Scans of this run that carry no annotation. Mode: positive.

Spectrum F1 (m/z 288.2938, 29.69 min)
88.077 (Intensität 2.8)
102.091 (Intensität 3.5)
103.090 (Intensität 3.1)
106.086 (Intensität 6.7)
216.938 (Intensität 3.4)
225.927 (Intensität 3.1)
244.939 (Intensität 2.8)
245.042 (Intensität 2.8)
250.915 (Intensität 3.1)
260.940 (Intensität 4.3)
267.921 (Intensität 4.4)
268.909 (Intensität 2.7)
270.275 (Intensität 13.0)
288.291 (Intensität 100.0)

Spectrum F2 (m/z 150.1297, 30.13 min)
96.004 (Intensität 4.2)
97.964 (Intensität 3.9)
100.959 (Intensität 3.2)
106.965 (Intensität 4.3)
116.932 (Intensität 13.4)
120.081 (Intensität 12.0)
121.093 (Intensität 4.8)
134.098 (Intensität 23.9)
134.940 (Intensität 9.3)
135.105 (Intensität 100.0)
136.109 (Intensität 8.4)
142.988 (Intensität 3.1)
148.105 (Intensität 3.7)
150.128 (Intensität 81.4)

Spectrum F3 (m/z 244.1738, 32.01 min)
130.065 (Intensität 7.9)
159.068 (Intensität 59.0)
160.073 (Intensität 10.2)
160.096 (Intensität 12.0)
165.992 (Intensität 7.4)
172.078 (Intensität 20.0)
184.951 (Intensität 7.2)
185.904 (Intensität 11.6)
187.915 (Intensität 8.4)
203.132 (Intensität 8.9)
221.927 (Intensität 15.9)
230.925 (Intensität 8.6)
239.925 (Intensität 10.2)
244.171 (Intensität 100.0)

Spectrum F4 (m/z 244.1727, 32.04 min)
113.858 (Intensität 4.2)
159.068 (Intensität 42.8)
160.070 (Intensität 11.2)
172.074 (Intensität 22.1)
173.079 (Intensität 8.0)
173.926 (Intensität 4.8)
182.918 (Intensität 5.3)
185.906 (Intensität 7.9)
194.908 (Intensität 8.3)
203.921 (Intensität 4.3)
221.926 (Intensität 5.9)
230.930 (Intensität 5.6)
239.939 (Intensität 5.2)
244.169 (Intensität 100.0)

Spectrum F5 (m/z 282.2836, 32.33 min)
175.933 (Intensität 6.2)
198.941 (Intensität 5.6)
224.907 (Intensität 4.7)
230.938 (Intensität 5.5)
233.892 (Intensität 5.1)
242.907 (Intensität 5.2)
243.908 (Intensität 5.1)
251.909 (Intensität 8.4)
252.266 (Intensität 6.3)
260.909 (Intensität 6.5)
264.275 (Intensität 6.7)
269.920 (Intensität 10.1)
270.916 (Intensität 6.0)
282.281 (Intensität 100.0)

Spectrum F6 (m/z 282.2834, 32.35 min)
198.930 (Intensität 5.5)
207.881 (Intensität 5.8)
215.886 (Intensität 6.5)
216.947 (Intensität 6.1)
224.892 (Intensität 7.6)
233.898 (Intensität 13.1)
234.908 (Intensität 9.2)
242.899 (Intensität 11.2)
243.909 (Intensität 7.4)
252.270 (Intensität 13.1)
260.917 (Intensität 7.7)
264.267 (Intensität 12.1)
266.287 (Intensität 6.2)
282.280 (Intensität 100.0)

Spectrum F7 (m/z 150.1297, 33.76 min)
108.085 (Intensität 4.3)
116.929 (Intensität 5.8)
120.080 (Intensität 14.0)
121.090 (Intensität 4.4)
134.096 (Intensität 29.8)
134.944 (Intensität 4.2)
135.105 (Intensität 100.0)
136.111 (Intensität 10.3)
150.128 (Intensität 61.5)

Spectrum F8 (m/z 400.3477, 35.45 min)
85.027 (Intensität 6.6)
144.102 (Intensität 9.5)
257.262 (Intensität 8.8)
274.888 (Intensität 8.1)
292.907 (Intensität 7.0)
294.833 (Intensität 9.9)
318.896 (Intensität 11.9)
325.014 (Intensität 6.8)
330.875 (Intensität 6.4)
339.875 (Intensität 7.1)
349.873 (Intensität 10.3)
356.891 (Intensität 7.6)
368.453 (Intensität 6.9)
400.344 (Intensität 100.0)

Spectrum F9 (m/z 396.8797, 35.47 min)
222.020 (Intensität 49.6)
291.898 (Intensität 49.6)
339.860 (Intensität 50.4)
341.259 (Intensität 100.0)
345.835 (Intensität 58.3)
346.397 (Intensität 59.1)
347.293 (Intensität 67.8)
347.882 (Intensität 49.6)
352.197 (Intensität 58.3)
352.858 (Intensität 51.3)
361.882 (Intensität 54.8)
363.054 (Intensität 50.4)
366.866 (Intensität 50.4)
377.906 (Intensität 97.4)

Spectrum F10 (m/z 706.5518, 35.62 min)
125.001 (Intensität 6.9)
184.077 (Intensität 100.0)
185.076 (Intensität 10.3)
510.618 (Intensität 6.9)
560.714 (Intensität 5.8)
592.760 (Intensität 5.0)

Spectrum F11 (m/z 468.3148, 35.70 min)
97.106 (Intensität 7.1)
125.002 (Intensität 24.6)
184.075 (Intensität 100.0)
185.079 (Intensität 10.1)
304.018 (Intensität 8.9)
322.882 (Intensität 7.8)
341.391 (Intensität 7.9)
350.308 (Intensität 8.0)
392.812 (Intensität 12.7)
403.168 (Intensität 9.3)
418.146 (Intensität 7.3)
420.813 (Intensität 7.7)
429.821 (Intensität 8.1)
468.317 (Intensität 28.6)

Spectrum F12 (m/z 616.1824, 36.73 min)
272.898 (Intensität 5.7)
441.753 (Intensität 6.0)
498.165 (Intensität 6.5)
542.145 (Intensität 6.8)
544.178 (Intensität 5.7)
555.168 (Intensität 15.1)
556.186 (Intensität 7.4)
557.167 (Intensität 78.0)
558.168 (Intensität 27.0)
559.176 (Intensität 9.0)
560.174 (Intensität 6.4)
569.738 (Intensität 5.7)
614.180 (Intensität 14.8)
616.180 (Intensität 100.0)

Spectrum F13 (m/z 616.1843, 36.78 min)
468.826 (Intensität 6.7)
498.141 (Intensität 7.2)
499.136 (Intensität 7.5)
510.553 (Intensität 8.5)
511.151 (Intensität 6.8)
528.771 (Intensität 7.5)
543.144 (Intensität 8.3)
555.175 (Intensität 15.4)
557.162 (Intensität 100.0)
557.262 (Intensität 8.9)
558.164 (Intensität 48.8)
559.184 (Intensität 10.8)
560.329 (Intensität 6.7)
614.173 (Intensität 9.5)

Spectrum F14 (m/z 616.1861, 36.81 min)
104.114 (Intensität 4.0)
319.039 (Intensität 4.2)
411.050 (Intensität 4.0)
412.072 (Intensität 4.2)
498.156 (Intensität 7.5)
543.143 (Intensität 5.6)
555.163 (Intensität 4.4)
556.177 (Intensität 4.3)
557.168 (Intensität 56.6)
558.164 (Intensität 19.3)
559.168 (Intensität 8.1)
571.282 (Intensität 4.4)
614.175 (Intensität 8.5)
616.177 (Intensität 100.0)

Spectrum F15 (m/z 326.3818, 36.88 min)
184.208 (Intensität 1.2)
185.210 (Intensität 1.1)
186.223 (Intensität 22.6)
187.222 (Intensität 6.0)
272.898 (Intensität 0.8)
300.062 (Intensität 1.0)
300.902 (Intensität 1.2)
326.380 (Intensität 100.0)

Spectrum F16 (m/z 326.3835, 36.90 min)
184.206 (Intensität 3.1)
186.223 (Intensität 23.7)
187.226 (Intensität 3.6)
326.380 (Intensität 100.0)

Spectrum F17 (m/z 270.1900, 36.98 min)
159.070 (Intensität 42.1)
160.074 (Intensität 7.7)
172.079 (Intensität 8.4)
174.088 (Intensität 8.0)
184.076 (Intensität 56.8)
185.084 (Intensität 40.7)
186.091 (Intensität 8.4)
187.083 (Intensität 7.1)
194.911 (Intensität 7.6)
195.065 (Intensität 7.1)
196.807 (Intensität 6.7)
224.897 (Intensität 6.8)
230.966 (Intensität 9.5)
270.187 (Intensität 100.0)

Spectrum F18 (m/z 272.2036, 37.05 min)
159.069 (Intensität 34.7)
160.073 (Intensität 5.6)
170.935 (Intensität 5.4)
172.073 (Intensität 15.9)
173.084 (Intensität 10.4)
184.078 (Intensität 21.1)
185.083 (Intensität 8.0)
186.092 (Intensität 10.8)
199.917 (Intensität 6.0)
216.937 (Intensität 5.6)
230.934 (Intensität 6.1)
234.948 (Intensität 5.9)
270.186 (Intensität 41.0)
272.201 (Intensität 100.0)

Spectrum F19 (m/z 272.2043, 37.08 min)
159.068 (Intensität 21.2)
160.070 (Intensität 3.4)
172.078 (Intensität 12.0)
173.083 (Intensität 5.9)
184.073 (Intensität 3.0)
185.085 (Intensität 3.6)
186.095 (Intensität 3.8)
194.906 (Intensität 1.9)
212.917 (Intensität 1.8)
224.900 (Intensität 2.4)
233.904 (Intensität 2.6)
262.915 (Intensität 2.5)
270.184 (Intensität 9.9)
272.201 (Intensität 100.0)

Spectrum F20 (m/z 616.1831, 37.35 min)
388.412 (Intensität 6.6)
427.820 (Intensität 6.2)
439.528 (Intensität 6.7)
459.826 (Intensität 7.0)
467.811 (Intensität 6.3)
495.815 (Intensität 6.3)
534.318 (Intensität 6.2)
544.158 (Intensität 9.1)
555.175 (Intensität 9.4)
557.157 (Intensität 90.8)
558.164 (Intensität 13.8)
559.170 (Intensität 9.9)
614.193 (Intensität 8.4)
616.175 (Intensität 100.0)

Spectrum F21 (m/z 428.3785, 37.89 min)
144.106 (Intensität 3.1)
162.951 (Intensität 3.0)
245.871 (Intensität 4.2)
284.866 (Intensität 3.7)
312.862 (Intensität 3.5)
318.854 (Intensität 3.2)
329.886 (Intensität 5.9)
331.339 (Intensität 3.4)
369.302 (Intensität 7.1)
387.848 (Intensität 3.7)
424.242 (Intensität 3.6)
424.512 (Intensität 3.9)
426.477 (Intensität 3.5)
428.375 (Intensität 100.0)

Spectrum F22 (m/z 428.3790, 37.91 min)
95.081 (Intensität 3.9)
136.932 (Intensität 4.7)
144.102 (Intensität 10.9)
214.928 (Intensität 3.0)
285.297 (Intensität 3.5)
302.806 (Intensität 4.2)
323.912 (Intensität 3.0)
346.901 (Intensität 4.0)
357.843 (Intensität 3.0)
360.356 (Intensität 4.2)
369.294 (Intensität 6.0)
370.297 (Intensität 4.4)
394.849 (Intensität 3.3)
428.375 (Intensität 100.0)

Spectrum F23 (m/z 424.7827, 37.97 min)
144.099 (Intensität 50.0)
278.858 (Intensität 58.6)
281.901 (Intensität 50.0)
291.874 (Intensität 52.6)
304.226 (Intensität 49.1)
309.908 (Intensität 50.0)
341.163 (Intensität 78.5)
343.198 (Intensität 100.0)
357.871 (Intensität 80.2)
367.828 (Intensität 50.9)
386.770 (Intensität 61.2)
406.376 (Intensität 50.9)
406.849 (Intensität 56.1)
407.475 (Intensität 52.6)

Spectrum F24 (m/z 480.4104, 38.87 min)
111.131 (Intensität 7.4)
137.133 (Intensität 7.7)
147.109 (Intensität 9.0)
219.939 (Intensität 7.5)
312.826 (Intensität 7.5)
337.269 (Intensität 8.6)
381.348 (Intensität 7.0)
396.259 (Intensität 7.5)
412.057 (Intensität 6.8)
417.466 (Intensität 6.6)
424.839 (Intensität 10.1)
461.147 (Intensität 6.6)
478.307 (Intensität 12.2)
480.409 (Intensität 100.0)

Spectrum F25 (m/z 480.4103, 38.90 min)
104.114 (Intensität 6.3)
144.103 (Intensität 8.5)
202.000 (Intensität 6.3)
237.265 (Intensität 7.2)
319.813 (Intensität 6.3)
337.275 (Intensität 8.7)
344.350 (Intensität 7.6)
351.861 (Intensität 6.9)
360.857 (Intensität 7.2)
409.394 (Intensität 6.7)
461.130 (Intensität 6.7)
461.318 (Intensität 6.7)
478.305 (Intensität 7.9)
480.405 (Intensität 100.0)

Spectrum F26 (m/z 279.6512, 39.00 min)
104.106 (Intensität 50.4)
112.991 (Intensität 45.3)
124.998 (Intensität 47.6)
127.011 (Intensität 23.4)
136.929 (Intensität 29.3)
166.072 (Intensität 46.1)
180.954 (Intensität 32.0)
184.075 (Intensität 100.0)
185.083 (Intensität 27.0)
192.957 (Intensität 28.5)
240.100 (Intensität 65.6)
241.108 (Intensität 25.0)
271.150 (Intensität 86.3)
272.159 (Intensität 25.8)

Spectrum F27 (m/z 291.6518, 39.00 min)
136.934 (Intensität 26.2)
149.040 (Intensität 29.1)
180.961 (Intensität 46.1)
184.069 (Intensität 100.0)
192.956 (Intensität 42.2)
200.958 (Intensität 28.1)
205.920 (Intensität 28.1)
222.906 (Intensität 28.6)
242.889 (Intensität 31.5)
258.939 (Intensität 28.6)
264.881 (Intensität 29.6)
272.152 (Intensität 28.6)
283.132 (Intensität 39.3)
289.836 (Intensität 31.5)

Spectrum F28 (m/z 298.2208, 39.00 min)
140.921 (Intensität 10.6)
158.923 (Intensität 7.2)
159.067 (Intensität 21.0)
160.076 (Intensität 10.1)
172.079 (Intensität 24.5)
173.079 (Intensität 11.9)
185.927 (Intensität 6.9)
186.918 (Intensität 8.7)
194.901 (Intensität 10.8)
214.916 (Intensität 13.5)
215.927 (Intensität 8.5)
242.165 (Intensität 9.8)
258.927 (Intensität 8.8)
298.219 (Intensität 100.0)

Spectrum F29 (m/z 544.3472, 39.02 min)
104.106 (Intensität 25.9)
125.000 (Intensität 11.0)
146.982 (Intensität 29.4)
184.076 (Intensität 77.9)
284.745 (Intensität 8.3)
337.282 (Intensität 9.6)
483.241 (Intensität 18.8)
484.257 (Intensität 12.6)
498.489 (Intensität 22.2)
507.507 (Intensität 8.6)
508.020 (Intensität 9.6)
509.990 (Intensität 8.3)
526.340 (Intensität 10.0)
542.321 (Intensität 100.0)

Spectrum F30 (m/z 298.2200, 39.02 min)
158.928 (Intensität 7.0)
159.069 (Intensität 24.8)
160.072 (Intensität 8.1)
172.078 (Intensität 45.5)
173.077 (Intensität 12.4)
186.088 (Intensität 7.8)
212.922 (Intensität 6.4)
214.914 (Intensität 16.0)
232.935 (Intensität 9.5)
233.901 (Intensität 6.1)
250.935 (Intensität 9.2)
257.262 (Intensität 9.9)
258.921 (Intensität 9.4)
298.219 (Intensität 100.0)

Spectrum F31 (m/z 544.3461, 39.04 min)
95.083 (Intensität 5.5)
104.108 (Intensität 29.0)
125.001 (Intensität 15.8)
146.982 (Intensität 10.8)
166.056 (Intensität 6.2)
184.075 (Intensität 100.0)
185.080 (Intensität 8.5)
337.279 (Intensität 5.5)
483.248 (Intensität 14.9)
498.490 (Intensität 8.8)
498.991 (Intensität 5.1)
507.493 (Intensität 5.4)
542.325 (Intensität 17.0)
544.343 (Intensität 58.3)

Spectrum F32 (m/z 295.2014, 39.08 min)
104.106 (Intensität 24.5)
127.045 (Intensität 23.3)
140.925 (Intensität 22.9)
159.068 (Intensität 100.0)
172.077 (Intensität 43.7)
185.082 (Intensität 24.1)
186.089 (Intensität 22.0)
186.922 (Intensität 24.5)
198.096 (Intensität 26.9)
214.914 (Intensität 24.5)
232.926 (Intensität 27.3)
233.900 (Intensität 22.0)
266.119 (Intensität 29.4)
269.925 (Intensität 24.5)

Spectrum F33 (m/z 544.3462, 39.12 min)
104.108 (Intensität 38.5)
125.002 (Intensität 10.4)
150.963 (Intensität 10.2)
166.062 (Intensität 10.9)
181.020 (Intensität 9.4)
184.074 (Intensität 100.0)
258.101 (Intensität 10.3)
480.481 (Intensität 11.3)
483.234 (Intensität 10.9)
484.252 (Intensität 9.6)
498.494 (Intensität 26.4)
507.987 (Intensität 11.0)
542.325 (Intensität 19.3)
544.343 (Intensität 52.8)

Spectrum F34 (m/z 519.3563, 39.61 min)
104.104 (Intensität 12.8)
135.112 (Intensität 8.2)
184.076 (Intensität 10.6)
394.806 (Intensität 5.3)
394.840 (Intensität 7.8)
408.370 (Intensität 8.2)
469.769 (Intensität 8.2)
474.787 (Intensität 8.0)
489.486 (Intensität 13.2)
498.494 (Intensität 23.9)
498.983 (Intensität 7.9)
502.258 (Intensität 8.7)
509.202 (Intensität 7.8)
519.353 (Intensität 100.0)

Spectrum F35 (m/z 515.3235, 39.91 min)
104.106 (Intensität 14.6)
137.131 (Intensität 14.6)
146.984 (Intensität 100.0)
162.950 (Intensität 14.6)
203.054 (Intensität 14.3)
239.235 (Intensität 14.3)
313.273 (Intensität 67.0)
314.275 (Intensität 14.9)
447.748 (Intensität 10.0)
459.247 (Intensität 26.4)
475.540 (Intensität 10.7)
476.790 (Intensität 10.7)
478.806 (Intensität 10.4)
479.128 (Intensität 10.0)

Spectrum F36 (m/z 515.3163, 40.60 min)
104.109 (Intensität 94.2)
105.110 (Intensität 28.1)
146.982 (Intensität 60.1)
162.952 (Intensität 25.5)
192.973 (Intensität 23.4)
258.133 (Intensität 24.1)
313.279 (Intensität 60.4)
357.868 (Intensität 21.9)
442.504 (Intensität 27.7)
443.830 (Intensität 22.3)
459.242 (Intensität 100.0)
460.255 (Intensität 73.4)
478.345 (Intensität 23.7)
515.312 (Intensität 100.0)

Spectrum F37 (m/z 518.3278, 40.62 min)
104.108 (Intensität 34.8)
146.980 (Intensität 22.4)
184.069 (Intensität 4.7)
313.275 (Intensität 12.2)
459.247 (Intensität 31.2)
460.266 (Intensität 5.2)
479.322 (Intensität 5.2)
485.783 (Intensität 6.7)
486.268 (Intensität 5.7)
498.503 (Intensität 6.5)
515.315 (Intensität 13.5)
515.812 (Intensität 12.8)
516.321 (Intensität 14.3)
518.323 (Intensität 100.0)

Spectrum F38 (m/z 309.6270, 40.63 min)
104.110 (Intensität 28.9)
112.991 (Intensität 33.7)
162.948 (Intensität 59.0)
180.954 (Intensität 22.6)
184.074 (Intensität 38.5)
210.969 (Intensität 29.2)
233.963 (Intensität 23.8)
236.992 (Intensität 18.1)
247.119 (Intensität 19.9)
266.962 (Intensität 17.8)
268.146 (Intensität 79.2)
274.881 (Intensität 17.8)
277.153 (Intensität 100.0)
278.144 (Intensität 18.1)

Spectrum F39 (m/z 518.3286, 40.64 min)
104.107 (Intensität 22.3)
146.979 (Intensität 8.5)
162.948 (Intensität 5.7)
313.275 (Intensität 13.8)
314.280 (Intensität 7.2)
459.249 (Intensität 21.6)
460.251 (Intensität 14.9)
478.326 (Intensität 6.6)
485.792 (Intensität 4.4)
486.279 (Intensität 4.8)
515.314 (Intensität 21.8)
515.814 (Intensität 22.3)
516.317 (Intensität 18.7)
518.322 (Intensität 100.0)

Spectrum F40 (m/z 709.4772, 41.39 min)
73.101 (Intensität 5.4)
104.105 (Intensität 4.0)
105.114 (Intensität 4.6)
124.995 (Intensität 6.4)
184.073 (Intensität 65.5)
185.079 (Intensität 11.7)
360.109 (Intensität 5.3)
451.406 (Intensität 4.7)
582.972 (Intensität 4.9)
666.690 (Intensität 5.1)
706.547 (Intensität 19.7)
707.532 (Intensität 12.7)
707.685 (Intensität 4.7)
709.467 (Intensität 100.0)

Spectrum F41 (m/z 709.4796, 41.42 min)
72.030 (Intensität 4.4)
124.998 (Intensität 4.0)
184.075 (Intensität 55.8)
185.076 (Intensität 7.4)
186.075 (Intensität 3.5)
384.258 (Intensität 4.8)
483.244 (Intensität 4.7)
644.811 (Intensität 4.5)
705.588 (Intensität 5.3)
706.540 (Intensität 15.9)
707.441 (Intensität 3.7)
707.530 (Intensität 4.8)
709.469 (Intensität 100.0)

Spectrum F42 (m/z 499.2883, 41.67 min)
195.005 (Intensität 45.0)
323.711 (Intensität 25.7)
339.291 (Intensität 39.6)
379.280 (Intensität 27.5)
412.781 (Intensität 23.4)
430.876 (Intensität 26.1)
441.246 (Intensität 39.6)
448.349 (Intensität 27.0)
458.201 (Intensität 38.7)
458.321 (Intensität 28.8)
459.255 (Intensität 100.0)
460.256 (Intensität 31.5)
476.213 (Intensität 22.5)
477.756 (Intensität 36.5)

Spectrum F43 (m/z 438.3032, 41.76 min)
98.982 (Intensität 8.9)
104.103 (Intensität 8.6)
266.284 (Intensität 100.0)
267.296 (Intensität 36.1)
284.293 (Intensität 19.1)
285.295 (Intensität 16.5)
295.196 (Intensität 13.7)
321.221 (Intensität 8.5)
332.831 (Intensität 7.6)
360.868 (Intensität 8.8)
364.258 (Intensität 10.8)
395.251 (Intensität 11.5)
403.311 (Intensität 7.3)
420.289 (Intensität 20.5)

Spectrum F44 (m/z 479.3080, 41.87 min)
104.108 (Intensität 100.0)
136.932 (Intensität 19.5)
184.073 (Intensität 81.2)
226.025 (Intensität 14.1)
242.045 (Intensität 15.8)
261.151 (Intensität 16.1)
421.205 (Intensität 18.0)
454.804 (Intensität 17.5)
457.796 (Intensität 32.3)
458.790 (Intensität 14.8)
462.375 (Intensität 15.8)
476.248 (Intensität 16.5)
476.275 (Intensität 23.0)
479.308 (Intensität 37.5)

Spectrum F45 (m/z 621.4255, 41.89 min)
295.193 (Intensität 2.7)
306.836 (Intensität 3.6)
410.365 (Intensität 3.9)
433.214 (Intensität 2.9)
457.771 (Intensität 4.0)
468.770 (Intensität 3.9)
482.263 (Intensität 3.1)
532.325 (Intensität 3.7)
621.421 (Intensität 100.0)

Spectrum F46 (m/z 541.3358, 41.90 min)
104.108 (Intensität 44.2)
146.985 (Intensität 36.4)
147.989 (Intensität 12.6)
184.069 (Intensität 11.8)
339.291 (Intensität 20.7)
456.286 (Intensität 13.2)
480.493 (Intensität 19.6)
483.173 (Intensität 20.3)
485.267 (Intensität 100.0)
486.262 (Intensität 28.7)
498.212 (Intensität 20.2)
498.493 (Intensität 16.3)
510.014 (Intensität 24.6)
518.780 (Intensität 17.2)

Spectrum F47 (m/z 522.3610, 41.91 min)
104.108 (Intensität 29.4)
125.001 (Intensität 12.8)
161.963 (Intensität 5.9)
166.062 (Intensität 4.7)
184.076 (Intensität 100.0)
185.079 (Intensität 11.3)
339.293 (Intensität 7.1)
415.184 (Intensität 4.9)
433.208 (Intensität 5.9)
451.214 (Intensität 4.3)
522.358 (Intensität 64.7)

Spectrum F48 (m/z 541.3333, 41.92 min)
104.108 (Intensität 24.2)
146.979 (Intensität 29.8)
339.277 (Intensität 32.8)
340.291 (Intensität 15.3)
448.956 (Intensität 17.2)
480.493 (Intensität 19.1)
485.266 (Intensität 100.0)
486.268 (Intensität 36.3)
498.225 (Intensität 15.1)
498.474 (Intensität 24.9)
498.502 (Intensität 47.7)
510.006 (Intensität 19.1)
518.771 (Intensität 25.3)
541.335 (Intensität 52.8)

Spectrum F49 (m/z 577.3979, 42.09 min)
412.789 (Intensität 5.5)
413.272 (Intensität 2.6)
479.766 (Intensität 3.7)
496.107 (Intensität 3.6)
560.079 (Intensität 3.6)
577.394 (Intensität 100.0)

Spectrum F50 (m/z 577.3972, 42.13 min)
478.331 (Intensität 3.0)
511.811 (Intensität 2.7)
554.155 (Intensität 3.1)
577.391 (Intensität 100.0)

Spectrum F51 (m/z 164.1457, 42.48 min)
115.969 (Intensität 6.6)
120.078 (Intensität 8.5)
124.974 (Intensität 6.1)
132.089 (Intensität 6.1)
133.985 (Intensität 8.1)
134.094 (Intensität 44.0)
135.104 (Intensität 37.5)
136.106 (Intensität 9.8)
146.071 (Intensität 4.7)
148.113 (Intensität 9.8)
149.120 (Intensität 50.4)
150.123 (Intensität 13.7)
162.119 (Intensität 9.7)
164.144 (Intensität 100.0)

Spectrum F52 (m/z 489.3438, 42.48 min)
314.237 (Intensität 7.2)
323.185 (Intensität 7.3)
350.868 (Intensität 5.1)
410.831 (Intensität 8.9)
428.853 (Intensität 16.3)
437.104 (Intensität 7.4)
466.776 (Intensität 6.2)
489.343 (Intensität 100.0)

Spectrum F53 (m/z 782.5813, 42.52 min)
125.002 (Intensität 4.7)
146.979 (Intensität 11.4)
166.079 (Intensität 4.3)
182.018 (Intensität 4.1)
184.075 (Intensität 100.0)
185.078 (Intensität 6.5)
223.144 (Intensität 4.0)
364.279 (Intensität 4.4)
364.389 (Intensität 4.5)
506.376 (Intensität 3.9)
597.478 (Intensität 5.3)
722.505 (Intensität 3.9)
780.542 (Intensität 4.0)
782.573 (Intensität 8.0)

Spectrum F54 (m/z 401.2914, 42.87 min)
125.001 (Intensität 10.2)
154.938 (Intensität 11.2)
162.945 (Intensität 21.8)
163.017 (Intensität 14.3)
184.075 (Intensität 9.6)
293.183 (Intensität 13.1)
295.196 (Intensität 12.5)
311.186 (Intensität 12.5)
313.206 (Intensität 13.7)
341.275 (Intensität 17.0)
343.199 (Intensität 15.1)
344.205 (Intensität 12.5)
388.109 (Intensität 9.3)
401.291 (Intensität 100.0)

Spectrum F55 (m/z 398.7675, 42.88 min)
162.946 (Intensität 50.7)
252.128 (Intensität 48.5)
277.193 (Intensität 47.1)
295.194 (Intensität 51.5)
311.193 (Intensität 69.1)
313.208 (Intensität 97.8)
319.187 (Intensität 60.3)
321.197 (Intensität 93.4)
321.221 (Intensität 100.0)
322.215 (Intensität 57.4)
339.216 (Intensität 82.4)
340.865 (Intensität 47.8)
387.798 (Intensität 47.1)
388.282 (Intensität 64.7)

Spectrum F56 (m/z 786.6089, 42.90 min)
124.996 (Intensität 6.6)
146.985 (Intensität 6.4)
184.075 (Intensität 100.0)
185.080 (Intensität 12.4)
526.338 (Intensität 5.5)
600.519 (Intensität 9.6)
782.602 (Intensität 8.2)
783.557 (Intensität 9.4)
783.601 (Intensität 6.1)
784.558 (Intensität 9.6)

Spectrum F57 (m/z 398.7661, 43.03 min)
184.081 (Intensität 55.5)
209.094 (Intensität 39.4)
293.179 (Intensität 70.3)
314.213 (Intensität 40.0)
321.209 (Intensität 66.5)
322.227 (Intensität 63.9)
331.214 (Intensität 84.5)
332.867 (Intensität 51.0)
339.221 (Intensität 56.2)
345.214 (Intensität 40.0)
348.854 (Intensität 40.0)
358.384 (Intensität 40.0)
368.876 (Intensität 56.2)
387.774 (Intensität 100.0)

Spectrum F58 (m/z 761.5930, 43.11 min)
114.840 (Intensität 7.0)
164.010 (Intensität 4.9)
184.075 (Intensität 100.0)
185.069 (Intensität 9.2)
577.507 (Intensität 6.1)
594.021 (Intensität 9.7)
757.556 (Intensität 9.6)
758.556 (Intensität 12.0)
758.578 (Intensität 15.7)
759.572 (Intensität 7.3)
761.589 (Intensität 20.3)

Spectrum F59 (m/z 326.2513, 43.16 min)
128.981 (Intensität 5.7)
159.066 (Intensität 20.1)
172.077 (Intensität 38.2)
173.083 (Intensität 13.0)
174.089 (Intensität 9.6)
185.081 (Intensität 8.7)
198.080 (Intensität 7.1)
206.060 (Intensität 8.2)
265.000 (Intensität 6.6)
285.285 (Intensität 10.9)
302.864 (Intensität 6.1)
316.921 (Intensität 6.5)
324.233 (Intensität 8.6)
326.249 (Intensität 100.0)

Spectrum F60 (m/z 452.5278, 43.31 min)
172.201 (Intensität 80.4)
184.210 (Intensität 26.8)
269.913 (Intensität 36.9)
281.883 (Intensität 35.1)
295.194 (Intensität 44.1)
310.344 (Intensität 42.3)
312.364 (Intensität 100.0)
313.353 (Intensität 58.9)
370.876 (Intensität 52.4)
377.436 (Intensität 35.7)
380.692 (Intensität 38.1)
401.181 (Intensität 54.2)
415.000 (Intensität 39.9)
426.729 (Intensität 31.0)

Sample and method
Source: Homo sapiens
Mass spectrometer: maXis
Study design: Metabolomics of human cystic fibrosis lung tissue samples analysed by mass spectrometry.
This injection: method: maXis instrument; material: lung tissue; clinical group: cystic fibrosis
Study: CysticFibrosis LungTissue
Repository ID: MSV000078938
